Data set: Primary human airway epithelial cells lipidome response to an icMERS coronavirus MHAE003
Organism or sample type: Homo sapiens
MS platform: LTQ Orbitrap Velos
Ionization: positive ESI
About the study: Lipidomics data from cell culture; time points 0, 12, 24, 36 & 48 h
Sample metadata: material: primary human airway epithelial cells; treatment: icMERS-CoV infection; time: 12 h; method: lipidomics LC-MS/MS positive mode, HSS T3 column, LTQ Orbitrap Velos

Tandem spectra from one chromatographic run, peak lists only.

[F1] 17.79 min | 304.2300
MZ:
304.2260, 286.2159
rel_int:
999, 770

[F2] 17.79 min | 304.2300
MZ:
286.9492, 286.3384, 247.4993
rel_int:
137, 999, 48

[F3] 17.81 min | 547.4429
MZ:
547.4429, 461.3822, 435.3181, 393.3200, 349.2577
rel_int:
999, 906, 211, 106, 415

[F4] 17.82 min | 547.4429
MZ:
530.5494, 529.5752, 517.5870, 491.5564, 474.5785, 462.3092, 460.8567, 435.4993, 434.6542, 349.4336
rel_int:
195, 111, 144, 60, 69, 75, 78, 999, 65, 674

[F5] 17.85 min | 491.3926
MZ:
380.9720, 380.3430, 379.3946
rel_int:
48, 649, 999

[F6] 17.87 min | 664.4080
MZ:
647.6014, 646.7430, 615.4443, 614.0450, 608.5726, 607.6700, 552.5369, 551.5660, 271.0638, 157.0833
rel_int:
55, 84, 999, 66, 864, 157, 220, 229, 280, 366

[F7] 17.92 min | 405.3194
MZ:
390.4025, 389.3807, 388.4310, 387.4415, 349.3015, 347.4041, 333.3782, 331.3507, 303.3625, 251.2872
rel_int:
322, 74, 73, 518, 65, 66, 278, 190, 99, 999

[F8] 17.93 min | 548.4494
MZ:
548.4505, 437.3299, 436.3258, 395.3319, 394.3258, 393.3197, 282.2000, 281.1951, 184.0728, 138.1275
rel_int:
999, 82, 146, 20, 81, 66, 15, 43, 28, 7

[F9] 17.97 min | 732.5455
MZ:
184.0728, 177.1116, 133.0855, 117.0907
rel_int:
999, 190, 686, 112

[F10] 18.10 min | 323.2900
MZ:
306.1266, 305.3765, 263.2888, 211.1857, 210.2497, 209.2235, 201.2540, 191.2393, 177.1342, 123.1480
rel_int:
116, 999, 51, 49, 228, 142, 110, 100, 47, 166

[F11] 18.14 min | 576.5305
MZ:
576.5322, 464.4061, 437.3952, 352.2810, 325.2704, 140.1431
rel_int:
999, 295, 89, 50, 30, 267

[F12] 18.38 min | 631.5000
MZ:
631.4995, 616.4775, 559.4562, 545.4398, 519.3752, 477.3773, 459.3670, 433.3149, 365.2525, 140.1431
rel_int:
999, 21, 16, 170, 164, 144, 16, 96, 27, 42

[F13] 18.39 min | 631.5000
MZ:
616.6371, 613.6558, 575.5683, 559.6082, 558.6175, 545.6113, 519.5511, 477.5280, 433.4665
rel_int:
67, 41, 48, 46, 66, 915, 999, 228, 282

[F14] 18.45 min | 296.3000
MZ:
278.3470, 264.2982, 227.1240, 226.2861, 213.2649, 185.0961, 142.0842, 128.1241
rel_int:
655, 75, 88, 999, 177, 44, 260, 183

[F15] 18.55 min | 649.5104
MZ:
632.7142, 631.7727, 601.8453, 546.6560, 545.6685, 537.6225, 536.7092, 519.6182, 515.6689, 433.5084
rel_int:
350, 999, 117, 189, 255, 755, 133, 140, 170, 134

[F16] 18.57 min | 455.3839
MZ:
438.5121, 437.5067, 411.4591, 409.7060, 396.4563, 381.4215, 351.4132, 311.3123, 249.2646, 195.2416
rel_int:
380, 999, 69, 222, 52, 199, 52, 75, 93, 55

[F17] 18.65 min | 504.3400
MZ:
496.0277, 487.5071, 486.4915, 459.3315, 255.2979
rel_int:
999, 56, 98, 85, 159

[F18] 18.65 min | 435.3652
MZ:
435.3676, 363.3224, 323.2421, 281.2442, 251.1975, 169.1193, 140.1067, 138.1274
rel_int:
898, 75, 999, 480, 71, 359, 143, 44

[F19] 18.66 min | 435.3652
MZ:
417.4647, 379.3152, 323.9655, 323.3396
rel_int:
86, 137, 103, 999

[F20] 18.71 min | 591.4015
MZ:
574.6152, 573.6978, 533.4839, 531.5615, 479.5692, 478.5677
rel_int:
131, 58, 999, 46, 101, 168

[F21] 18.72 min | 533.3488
MZ:
516.5084, 515.5271, 514.5686, 497.5809, 477.3974, 475.4413, 473.2977, 457.4156, 393.4665, 392.4530
rel_int:
365, 999, 210, 213, 218, 310, 242, 145, 142, 236

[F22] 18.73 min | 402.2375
MZ:
385.3060, 384.4430, 383.4693, 357.3455, 356.3797, 344.4221, 343.3531, 342.3900, 319.2214, 318.2984
rel_int:
287, 668, 650, 183, 84, 93, 76, 68, 75, 999

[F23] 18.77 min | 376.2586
MZ:
359.3915, 358.4440, 357.4308, 341.3922, 318.3929, 313.3347, 302.3024, 293.3216, 292.3078, 275.3216
rel_int:
204, 999, 135, 63, 60, 54, 166, 258, 299, 49

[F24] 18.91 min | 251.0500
MZ:
234.2926, 195.1717, 191.1711, 175.2108, 167.2169, 155.1360, 154.1707, 151.1901, 149.1622, 139.1272
rel_int:
227, 234, 316, 108, 126, 130, 999, 77, 195, 231

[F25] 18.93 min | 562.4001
MZ:
553.5728, 545.5678, 544.5815, 543.6949, 532.5872, 517.4838, 503.3863, 476.4878, 475.4702, 450.4778
rel_int:
999, 423, 738, 181, 69, 90, 75, 88, 65, 183

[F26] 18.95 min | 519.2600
MZ:
501.5160, 461.5315, 460.3861, 459.3974, 378.3389, 365.3885
rel_int:
154, 56, 533, 999, 85, 74

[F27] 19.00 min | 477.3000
MZ:
459.5460, 421.4223, 420.4677, 365.4114, 364.3928
rel_int:
101, 999, 395, 93, 66

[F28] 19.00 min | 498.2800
MZ:
498.2812, 442.2186, 441.2151, 184.0724
rel_int:
999, 75, 110, 10

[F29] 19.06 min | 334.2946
MZ:
212.2307, 211.2497, 131.1491, 125.0072, 113.0979, 95.1197
rel_int:
63, 64, 999, 41, 352, 43

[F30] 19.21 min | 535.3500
MZ:
518.5707, 517.5659, 516.5348, 479.4012, 477.4553, 476.4337, 475.4724, 474.8445, 423.4595, 199.2321
rel_int:
90, 404, 64, 94, 119, 99, 999, 96, 268, 61

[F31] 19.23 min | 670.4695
MZ:
653.6326, 652.5789, 638.5857, 612.7372, 611.5884, 607.7031, 558.7371, 557.5959, 196.2327, 195.1307
rel_int:
597, 612, 191, 211, 598, 191, 271, 370, 999, 898

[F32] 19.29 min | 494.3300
MZ:
477.4854, 476.5561, 449.4635, 353.4019
rel_int:
999, 354, 44, 422

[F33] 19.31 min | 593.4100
MZ:
584.8419, 576.5365, 575.6162, 537.4302, 535.5264, 534.5803, 533.4175, 480.5664
rel_int:
48, 45, 201, 64, 999, 160, 59, 100

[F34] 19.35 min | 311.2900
MZ:
293.3401, 233.2820, 191.2464, 179.2218, 165.1982, 151.1529, 149.1910, 137.1315, 127.1123, 109.1412
rel_int:
519, 263, 257, 256, 462, 999, 160, 238, 132, 485

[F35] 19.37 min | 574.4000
MZ:
557.6180, 556.7529, 518.3977, 517.4214, 514.5718, 513.4758, 501.6687, 476.1709, 475.4679, 184.1165
rel_int:
428, 148, 93, 82, 81, 86, 54, 57, 999, 98

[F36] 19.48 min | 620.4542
MZ:
603.6696, 602.6531, 601.8973, 576.4744, 575.5810, 565.3973, 562.6436, 535.4077, 508.4733, 184.1351
rel_int:
488, 999, 216, 213, 190, 547, 278, 701, 728, 226

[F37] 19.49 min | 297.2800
MZ:
255.3153, 241.7974, 241.1381, 237.3017, 223.2185, 195.0383, 163.1720, 149.1295, 109.1231
rel_int:
355, 185, 999, 302, 325, 329, 240, 204, 351

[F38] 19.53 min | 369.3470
MZ:
354.4088, 352.4279, 351.3684, 327.3821, 323.3346, 313.2985, 309.3510, 291.3584, 247.2585, 197.1279
rel_int:
317, 201, 999, 319, 109, 231, 594, 96, 119, 137

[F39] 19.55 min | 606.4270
MZ:
597.9075, 589.6242, 588.6438, 548.5481, 521.5819, 495.7183, 494.5673, 492.5913, 467.6826, 184.1412
rel_int:
93, 311, 617, 171, 110, 83, 999, 178, 122, 822

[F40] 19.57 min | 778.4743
MZ:
761.7865, 760.9011, 729.6240, 728.8970, 665.7211, 615.5424, 385.3667, 271.2581, 229.2054, 157.0521
rel_int:
118, 224, 934, 248, 185, 120, 136, 999, 196, 988

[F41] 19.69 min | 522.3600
MZ:
505.4839, 504.5775, 477.5174, 476.5379, 184.2224
rel_int:
66, 943, 370, 118, 999

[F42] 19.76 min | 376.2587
MZ:
359.3370, 358.4103, 348.4101, 341.3282, 334.2934, 333.3734, 331.3525, 318.3870, 303.2298, 293.2846
rel_int:
295, 999, 52, 59, 86, 46, 77, 80, 112, 318

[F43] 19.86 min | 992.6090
MZ:
497.3421, 496.3388, 479.3328, 478.3292, 185.0766, 184.0730, 105.1101, 104.1069
rel_int:
831, 833, 118, 137, 129, 999, 111, 849

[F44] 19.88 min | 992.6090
MZ:
600.6182, 599.6442, 518.5361, 511.6113, 510.5581, 497.4958, 496.4778, 479.5247, 478.4952
rel_int:
371, 279, 127, 71, 69, 951, 999, 156, 195

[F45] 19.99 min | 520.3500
MZ:
461.2534, 460.2501, 419.2335, 407.2988, 365.3012, 363.1708, 307.1082, 146.9816, 105.1101, 104.1069
rel_int:
304, 112, 269, 70, 79, 999, 185, 40, 57, 177

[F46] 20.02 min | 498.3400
MZ:
480.3349, 442.2195, 441.2142, 186.0770, 185.0763, 184.0727, 105.1100, 104.1067
rel_int:
164, 315, 137, 308, 368, 999, 166, 594

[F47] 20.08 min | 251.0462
MZ:
234.2284, 209.2200, 151.1945, 139.1649, 138.1524, 125.1422, 124.1590, 123.1242, 121.1184, 109.0868
rel_int:
796, 331, 519, 472, 364, 493, 512, 999, 349, 950

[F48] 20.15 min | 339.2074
MZ:
320.7391, 285.2662, 283.3426, 279.2827, 263.3203, 183.1458, 165.1298, 153.1469, 123.1325, 97.0743
rel_int:
380, 202, 965, 999, 365, 168, 278, 183, 190, 195

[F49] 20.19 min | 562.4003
MZ:
545.5253, 544.5693, 543.5776, 517.5233, 504.5549, 503.4188, 502.4779, 499.3847, 475.3173, 450.4825
rel_int:
125, 470, 130, 130, 143, 175, 107, 181, 86, 999

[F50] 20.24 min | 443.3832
MZ:
426.4315, 425.4188, 411.3293, 407.4454, 398.4381, 387.3830, 385.4096, 383.4561, 300.2259, 299.3727
rel_int:
207, 999, 59, 79, 124, 335, 196, 82, 107, 57

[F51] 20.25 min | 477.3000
MZ:
462.3521, 421.1767, 365.2853, 365.1778, 364.2804, 322.2774, 321.2752, 283.2621, 209.1506, 102.1275
rel_int:
66, 80, 190, 71, 999, 89, 186, 175, 90, 89

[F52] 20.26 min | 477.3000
MZ:
459.5446, 422.0243, 421.3992, 420.4448, 365.4083, 364.4497
rel_int:
164, 76, 999, 455, 175, 308

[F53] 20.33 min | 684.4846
MZ:
611.3224, 359.0280, 355.0684, 341.0176, 299.0610, 285.0089, 239.0944, 225.0425, 221.0836, 149.0444
rel_int:
194, 999, 199, 396, 225, 422, 211, 486, 384, 451

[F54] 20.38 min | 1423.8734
MZ:
1114.8589, 986.3436, 949.9781, 887.6752, 553.2731
rel_int:
264, 109, 999, 372, 296

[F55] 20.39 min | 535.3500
MZ:
493.1476, 457.4519, 437.0837, 434.4657, 422.3207, 363.1651, 227.1767, 147.0632, 111.9919, 111.8460
rel_int:
999, 164, 765, 210, 168, 320, 190, 139, 148, 171

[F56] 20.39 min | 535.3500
MZ:
517.6607, 493.3913, 490.5356, 479.3222, 476.4750, 475.4466
rel_int:
163, 69, 46, 97, 99, 999

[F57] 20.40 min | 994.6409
MZ:
933.9556, 521.2358, 520.4692, 519.4650, 498.3855
rel_int:
76, 99, 999, 969, 48

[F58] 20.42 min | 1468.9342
MZ:
1414.0225, 1356.7684, 1264.1516, 1195.0714, 995.8917, 994.8925, 993.9498, 971.9337, 949.7981, 437.1968
rel_int:
604, 208, 145, 213, 999, 986, 320, 107, 94, 134

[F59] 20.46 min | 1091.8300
MZ:
1074.0132, 1034.7357, 617.7837, 616.7739, 615.7560, 614.8043
rel_int:
43, 54, 755, 999, 721, 148

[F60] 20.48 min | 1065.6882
MZ:
1047.9968, 1033.8851, 1005.9041, 1004.7115, 995.0854, 847.5315, 661.9567, 644.7161, 591.7135, 581.5497
rel_int:
944, 447, 999, 312, 326, 318, 276, 261, 284, 263

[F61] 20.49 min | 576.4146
MZ:
559.6390, 558.6127, 557.6568, 518.5082, 517.5858, 477.5002, 475.5808, 464.5512, 463.4736, 393.4849
rel_int:
616, 999, 304, 253, 442, 555, 254, 838, 366, 390

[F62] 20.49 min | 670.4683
MZ:
611.3252, 501.1472, 487.3405, 377.1222, 367.2019, 259.8540, 195.0355, 184.0716, 138.0455, 116.9678
rel_int:
203, 189, 496, 179, 303, 214, 999, 263, 180, 334

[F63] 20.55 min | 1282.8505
MZ:
1266.4366, 1265.7626, 1264.9280, 1226.7994, 1222.2432, 1219.8088, 1209.6946, 1178.3635, 1031.0612, 647.5955
rel_int:
231, 322, 999, 283, 240, 386, 464, 402, 383, 231

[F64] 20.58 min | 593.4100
MZ:
584.9961, 576.5558, 575.6006, 557.6268, 535.5275, 534.5251, 533.5277, 481.5598, 480.5065, 395.4565
rel_int:
236, 345, 919, 162, 999, 182, 408, 413, 469, 122

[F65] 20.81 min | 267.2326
MZ:
267.2288, 249.2205, 183.1375, 179.1427, 165.1271, 141.0907, 137.1321, 123.1166, 109.1010, 95.0854
rel_int:
999, 895, 668, 371, 356, 441, 604, 374, 368, 374

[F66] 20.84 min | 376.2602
MZ:
359.4192, 333.3088, 331.3862, 316.3455, 313.3690, 302.3388, 293.3362, 191.1996, 164.2122, 123.1199
rel_int:
462, 245, 165, 267, 189, 424, 999, 143, 123, 350

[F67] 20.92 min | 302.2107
MZ:
267.2592, 246.8287, 246.1931, 245.2256, 242.2287, 241.2942, 218.2318, 187.1163, 175.9367, 149.1971
rel_int:
589, 686, 415, 551, 329, 517, 999, 597, 376, 390

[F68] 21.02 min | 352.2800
MZ:
335.4024, 334.4021, 333.3956, 296.3504, 240.2349, 230.2604, 226.2859, 224.2702, 208.1908, 163.1915
rel_int:
579, 468, 40, 42, 73, 49, 41, 70, 116, 999

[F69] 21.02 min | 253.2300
MZ:
235.2853, 217.2373, 196.2150, 195.1844, 181.2203, 180.2278, 154.1630, 141.1489, 139.1414, 138.1684
rel_int:
999, 73, 571, 204, 598, 345, 143, 109, 146, 348

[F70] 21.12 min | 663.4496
MZ:
607.3904, 551.3269, 495.2642, 439.2022, 383.1390, 184.0729
rel_int:
56, 300, 999, 360, 55, 321

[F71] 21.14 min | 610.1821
MZ:
415.0353, 400.9835, 355.0689, 299.0609, 285.0089, 281.0504, 239.0942, 221.0836, 184.0729, 149.0445
rel_int:
102, 90, 999, 217, 292, 125, 173, 263, 351, 161

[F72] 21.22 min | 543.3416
MZ:
526.5196, 525.6171, 524.5134, 511.7033, 507.5740, 487.4400, 485.4995, 483.4914, 482.5289, 479.5774
rel_int:
401, 999, 340, 181, 188, 354, 397, 162, 119, 118

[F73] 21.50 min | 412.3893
MZ:
395.4706, 356.4384, 355.4032, 354.4391, 305.8347, 305.1201, 290.3096, 149.1731
rel_int:
999, 49, 42, 66, 41, 55, 118, 40

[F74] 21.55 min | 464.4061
MZ:
447.3224, 446.5056, 353.2000, 352.3932, 309.3388, 197.2478
rel_int:
131, 185, 50, 999, 396, 59

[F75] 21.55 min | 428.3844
MZ:
410.4032, 410.3092, 367.7766, 311.2881, 259.2215, 214.1780, 149.0591, 109.1013, 106.9155, 101.0597
rel_int:
787, 928, 735, 705, 730, 904, 798, 914, 682, 999

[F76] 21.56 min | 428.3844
MZ:
411.4890, 410.4411, 393.4812, 383.3517, 372.3661, 365.4453, 341.1592, 319.0764, 316.3075, 270.3280
rel_int:
368, 656, 129, 999, 85, 626, 183, 249, 64, 169

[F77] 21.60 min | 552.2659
MZ:
535.5923, 534.5688, 509.4881, 507.5171, 506.4638, 484.4491, 441.4253, 184.1581, 168.0956
rel_int:
69, 169, 55, 81, 999, 329, 264, 64, 40

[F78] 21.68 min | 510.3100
MZ:
493.5976, 492.5807, 465.5499, 370.1018, 369.4340, 367.4499
rel_int:
56, 139, 42, 106, 999, 252

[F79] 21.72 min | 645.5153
MZ:
627.6821, 615.7560, 602.5791, 601.7692, 600.6655, 545.7042, 533.6108, 508.6840, 433.5090, 396.4765
rel_int:
143, 67, 87, 958, 69, 68, 999, 163, 99, 76

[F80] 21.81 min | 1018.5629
MZ:
1001.9376, 1000.9166, 958.8079, 956.5328, 933.6492, 931.8011, 833.7839, 777.6606, 549.5673, 493.4135
rel_int:
422, 255, 167, 185, 332, 215, 541, 999, 314, 433

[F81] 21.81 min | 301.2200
MZ:
283.2052, 245.1531, 217.1218, 216.1141, 203.1063, 201.1270, 189.0907, 153.1270, 149.0594, 135.0801
rel_int:
55, 48, 999, 184, 57, 48, 56, 59, 58, 139

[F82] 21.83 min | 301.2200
MZ:
284.1300, 273.2915, 243.3065, 231.2415, 217.9601, 217.2242, 189.2351, 161.1929, 149.0648, 135.1169
rel_int:
41, 45, 96, 97, 134, 999, 76, 69, 65, 126

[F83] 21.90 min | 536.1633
MZ:
519.2516, 517.6894, 503.2705, 498.6022, 497.5565, 281.2252
rel_int:
999, 77, 328, 78, 215, 207

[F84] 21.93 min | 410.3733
MZ:
393.3867, 392.4783, 369.4210, 364.4419, 354.3855, 353.3708, 350.3688, 309.3479
rel_int:
315, 999, 47, 89, 107, 161, 70, 66

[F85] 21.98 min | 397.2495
MZ:
380.4352, 367.6696, 365.3863, 341.3596, 339.4066, 337.4090, 309.3534, 287.2541, 253.3152, 239.2864
rel_int:
152, 73, 999, 233, 95, 241, 105, 721, 55, 71

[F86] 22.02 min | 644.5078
MZ:
629.6904, 600.7378, 585.7701, 572.6914, 532.5916, 531.6352, 507.6059, 432.5104, 395.4365, 307.3682
rel_int:
104, 792, 81, 106, 999, 84, 122, 87, 68, 100

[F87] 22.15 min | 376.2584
MZ:
359.3694, 320.3364, 319.3343, 315.3569, 303.3708, 265.2938, 247.2745, 218.0046, 204.1842, 109.1500
rel_int:
999, 898, 294, 156, 397, 165, 613, 126, 176, 144

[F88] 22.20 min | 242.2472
MZ:
224.2749, 200.2502, 165.1359, 164.2069, 154.1724, 144.1775, 143.0653, 142.1651, 141.1501, 123.0732
rel_int:
999, 85, 72, 128, 45, 92, 50, 115, 49, 54

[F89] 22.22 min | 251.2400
MZ:
234.2841, 194.2498, 179.2226, 177.1700, 167.2191, 149.1927, 137.1620, 125.1492, 121.1534, 112.9118
rel_int:
293, 273, 188, 258, 999, 413, 414, 208, 158, 125

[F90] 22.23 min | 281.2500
MZ:
211.2372, 207.2331, 193.2375, 180.2037, 179.2120, 169.1442, 151.1997, 123.1532, 111.1496, 97.1354
rel_int:
603, 999, 463, 483, 939, 670, 757, 840, 665, 434

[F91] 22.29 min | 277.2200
MZ:
204.0355, 203.2351, 165.1982, 151.1973, 149.1972, 135.1383
rel_int:
70, 999, 165, 78, 105, 95

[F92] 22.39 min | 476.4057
MZ:
366.0851, 365.4284
rel_int:
158, 999

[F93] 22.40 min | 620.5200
MZ:
611.7046, 509.2483, 508.5244, 396.3643, 309.3705
rel_int:
170, 54, 999, 287, 58

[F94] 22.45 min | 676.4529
MZ:
658.7135, 617.6677, 564.6559, 563.6668, 184.2092
rel_int:
77, 52, 206, 98, 999

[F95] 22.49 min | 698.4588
MZ:
666.5559, 664.6842, 649.6321, 648.6371, 639.5697, 621.6105
rel_int:
472, 929, 999, 178, 119, 95

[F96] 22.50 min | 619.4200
MZ:
611.1181, 601.6945, 507.5838, 506.6513, 395.4518
rel_int:
999, 80, 302, 48, 60

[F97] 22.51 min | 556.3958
MZ:
556.3980, 184.0729, 104.1068
rel_int:
428, 217, 999

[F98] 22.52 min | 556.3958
MZ:
539.5869, 538.5401, 513.4304, 511.5261, 510.4265, 497.5230, 493.5680, 470.4939, 444.5173, 371.4545
rel_int:
701, 624, 999, 159, 143, 213, 184, 147, 428, 177

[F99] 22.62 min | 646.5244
MZ:
646.5162, 557.4704, 535.4028, 534.3930, 492.3971, 491.3897, 477.4081, 445.3466, 380.2742, 379.2669
rel_int:
460, 999, 224, 122, 367, 135, 182, 117, 248, 117

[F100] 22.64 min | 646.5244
MZ:
630.7125, 629.5793, 557.6467, 556.6434, 535.5552, 534.5743, 492.5433, 491.5484, 477.5723
rel_int:
999, 63, 292, 41, 121, 104, 80, 65, 97
